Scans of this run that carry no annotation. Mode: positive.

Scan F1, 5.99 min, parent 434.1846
69.0344|0.042
91.0549|0.072
98.9768|0.053
107.0844|0.184
108.0881|0.072
109.0920|0.040
111.0427|0.035
117.0712|0.056
119.0846|1.000
120.0877|0.442
121.0916|0.121
124.9908|0.069
129.0547|0.036
135.0801|0.257
136.0835|0.128
137.0877|0.060
140.9808|0.041
144.0245|0.058
166.0369|0.134
185.0117|0.105
227.0806|0.044
233.0732|0.172
257.0333|0.055
273.0260|0.033
283.1450|0.059
300.1077|0.204
367.1470|0.090
417.2075|0.118

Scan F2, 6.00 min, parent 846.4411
119.0859|0.292
135.0812|0.116
281.1396|0.159
295.1191|0.046
397.2032|0.040
415.2109|1.000
416.2153|0.040
432.2374|0.266

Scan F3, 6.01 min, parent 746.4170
119.0860|0.213
120.0903|0.061
135.0821|0.055
281.1398|0.044
296.2578|0.052
297.2664|0.044
314.2692|0.057
332.2234|0.257
415.2143|0.359
416.2164|0.354
417.2196|0.078
432.2442|0.080
433.2446|0.110
437.1931|1.000
438.1979|0.034

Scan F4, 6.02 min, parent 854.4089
415.2163|0.122
437.1956|0.441
438.1952|0.914
439.1975|1.000
440.2034|0.521
819.4883|0.056
854.4056|0.104

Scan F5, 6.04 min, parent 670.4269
107.0858|0.111
111.0411|0.068
119.0865|0.905
133.0708|0.074
135.0814|0.247
165.1247|0.055
256.1787|0.103
256.2259|0.513
415.2104|1.000
432.2352|0.089
453.1628|0.046
453.1839|0.046
499.1643|0.287

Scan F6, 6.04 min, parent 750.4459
119.0839|0.035
336.2522|1.000
415.2052|0.100
437.1917|0.957
438.1971|0.186

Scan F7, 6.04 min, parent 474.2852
60.0829|0.353
91.0535|0.047
107.0883|0.041
119.0852|1.000
135.0814|0.235
281.1279|0.093
415.2140|0.630
474.2785|0.526

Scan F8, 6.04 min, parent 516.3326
94.9838|0.052
98.9775|0.053
102.0902|0.054
102.1281|1.000
119.0872|0.267
136.9925|0.062
185.0104|0.090
215.0404|0.058
217.0490|0.039
229.0507|0.080
233.0473|0.142
239.1161|0.041
248.0144|0.168
259.0668|0.214
289.0773|0.068
325.0426|0.048
382.0897|0.338
453.1355|0.085
453.1494|0.127
470.1506|0.087

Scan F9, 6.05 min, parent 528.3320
69.0362|0.054
91.0512|0.154
113.1079|0.411
114.1304|0.671
117.0941|0.105
119.0867|1.000
129.0534|0.073
135.0805|0.468
169.9685|0.126
181.0849|0.130
241.9899|0.301
248.0069|0.152
261.0176|0.208
274.0337|0.160
281.1379|0.162
382.0822|0.189
415.1939|0.328
415.2097|0.131
415.2299|0.459
438.2017|0.337

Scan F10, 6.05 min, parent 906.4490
119.0853|0.274
135.0825|0.057
281.1392|0.105
325.1426|0.033
397.1997|0.046
415.2093|1.000
432.2323|0.307
475.2883|0.061
492.1307|0.031
492.1556|0.082
492.2279|0.292
492.2497|0.199
906.4548|0.084

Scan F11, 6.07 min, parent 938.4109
69.0372|0.114
155.0722|0.310
215.1047|0.076
259.1146|0.083
301.1320|0.298
345.1614|0.128
415.2127|0.175
517.2134|0.078
524.3012|0.079
903.4321|0.207
938.4128|1.000

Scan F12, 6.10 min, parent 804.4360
119.0849|0.259
135.0825|0.099
281.1331|0.148
373.1988|0.044
390.2269|0.085
415.2127|1.000
432.2397|0.306
804.4437|0.032

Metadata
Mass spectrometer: TripleTOF 5600
Study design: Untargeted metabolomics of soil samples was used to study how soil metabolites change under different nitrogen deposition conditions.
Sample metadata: method: positive mode, TripleTOF 5600; run type: pooled QC
Data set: Nitrogen deposition soil samples
MassIVE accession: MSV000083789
